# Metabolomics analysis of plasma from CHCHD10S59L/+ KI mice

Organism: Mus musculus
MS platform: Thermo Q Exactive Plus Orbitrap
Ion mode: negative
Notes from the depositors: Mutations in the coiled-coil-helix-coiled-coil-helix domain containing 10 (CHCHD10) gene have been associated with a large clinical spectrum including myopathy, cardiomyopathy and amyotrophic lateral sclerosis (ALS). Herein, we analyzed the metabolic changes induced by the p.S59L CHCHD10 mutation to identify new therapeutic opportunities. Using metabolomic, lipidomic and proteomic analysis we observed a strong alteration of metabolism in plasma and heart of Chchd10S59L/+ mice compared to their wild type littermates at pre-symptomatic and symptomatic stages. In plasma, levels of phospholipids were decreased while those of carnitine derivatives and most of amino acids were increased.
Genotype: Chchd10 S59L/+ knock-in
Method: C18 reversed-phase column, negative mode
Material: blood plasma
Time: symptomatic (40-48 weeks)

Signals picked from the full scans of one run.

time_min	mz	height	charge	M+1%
12.10	359.187	1.8e5	-	-
12.10	367.192	2.1e5	1	32
12.12	341.234	1.6e5	1	29
12.12	483.363	2.0e5	-	-
12.13	117.918	8.4e5	-	-
12.13	280.983	1.8e5	-	-
12.13	255.070	1.7e5	-	-
12.13	295.192	1.6e5	-	-
12.13	441.316	2.6e5	-	-
12.13	344.980	1.8e5	-	-
12.13	115.932	1.7e5	-	-
12.13	112.996	1.4e5	-	-
12.14	345.132	3.0e5	-	-
12.15	293.117	1.7e5	-	-
12.15	543.256	4.4e5	1	27
12.15	611.244	1.8e5	1	37
12.16	114.989	1.9e5	-	-
12.17	337.200	7.5e5	1	16
12.17	460.365	1.4e5	-	-
12.17	405.188	3.1e5	1	17
12.17	146.960	6.0e5	-	-
12.17	365.195	1.5e5	-	-
12.17	499.286	1.5e5	-	-
12.18	192.928	5.4e5	-	-
12.18	100.925	2.7e5	-	-
12.19	117.918	7.7e5	-	-
12.19	383.242	5.1e5	1	22
12.19	118.926	3.0e5	-	-
12.19	451.230	2.0e5	1	23
12.19	325.239	2.0e5	1	33
12.20	201.113	2.2e5	-	-
12.20	243.197	2.8e5	1	17
12.20	379.211	2.6e5	1	24
12.21	255.197	8.8e5	1	17
12.21	525.271	4.0e5	-	-
12.21	301.239	5.4e5	1	19
12.21	415.271	4.0e5	1	32
12.22	325.200	2.5e5	-	-
12.23	447.162	2.5e5	1	22
12.23	365.141	1.9e5	-	-
12.24	361.239	3.6e5	1	29
12.24	117.918	8.1e5	-	-
12.24	457.333	2.7e5	1	31
12.25	417.229	5.9e5	1	25
12.25	445.296	1.5e5	-	-
12.26	90.932	4.0e5	-	-
12.26	241.181	3.8e5	1	15
12.26	118.926	2.7e5	-	-
12.26	115.907	1.5e5	-	-
12.26	313.203	1.5e5	-	-
12.26	112.972	1.4e5	-	-
12.27	342.266	3.1e5	1	20
12.27	132.981	1.6e5	-	-
12.28	298.157	2.3e5	-	-
12.29	118.926	2.8e5	-	-
12.29	260.917	2.4e5	-	-
12.29	249.032	2.2e5	-	-
12.29	293.213	5.6e5	1	19
12.30	256.192	2.6e5	1	16
12.30	335.223	4.0e5	1	24
12.30	229.181	3.6e5	1	18
12.31	398.887	1.7e5	-	-
12.31	117.918	8.1e5	-	-
12.31	329.198	1.6e5	1	26
12.32	232.915	1.5e5	-	-
12.33	92.928	1.7e5	-	-
12.33	357.229	7.1e5	1	23
12.33	295.228	4.7e5	1	23
12.33	378.166	2.5e5	-	-
12.33	393.227	2.3e5	1	19
12.33	379.211	2.3e5	1	25
12.35	301.239	4.8e5	1	21
12.35	215.165	2.2e5	-	-
12.35	441.154	2.7e5	1	24
12.36	463.136	1.4e5	1	29
12.37	297.208	4.0e5	1	23
12.37	512.269	3.2e5	-	-
12.37	309.208	5.2e5	1	19
12.37	383.242	5.1e5	1	20
12.37	503.339	3.0e5	1	40
12.38	457.333	7.7e5	1	34
12.38	393.250	5.0e5	-	-
12.38	451.230	2.0e5	1	22
12.38	593.308	1.7e5	1	32
12.38	525.321	3.3e5	1	39
12.38	255.197	3.0e5	-	-
12.39	118.926	2.9e5	-	-
12.39	269.155	2.0e5	1	28
12.39	333.208	1.5e5	-	-
12.39	344.281	4.7e5	-	-
12.39	342.265	2.7e5	1	25
12.40	375.177	4.5e5	1	23
12.40	313.182	4.6e5	1	26
12.40	381.169	2.5e5	1	25
12.40	443.165	1.7e5	-	-
12.41	118.926	2.6e5	-	-
12.41	337.200	2.1e5	1	18
12.42	114.989	1.8e5	-	-
12.42	257.213	2.5e5	-	-
12.42	376.226	1.6e5	-	-
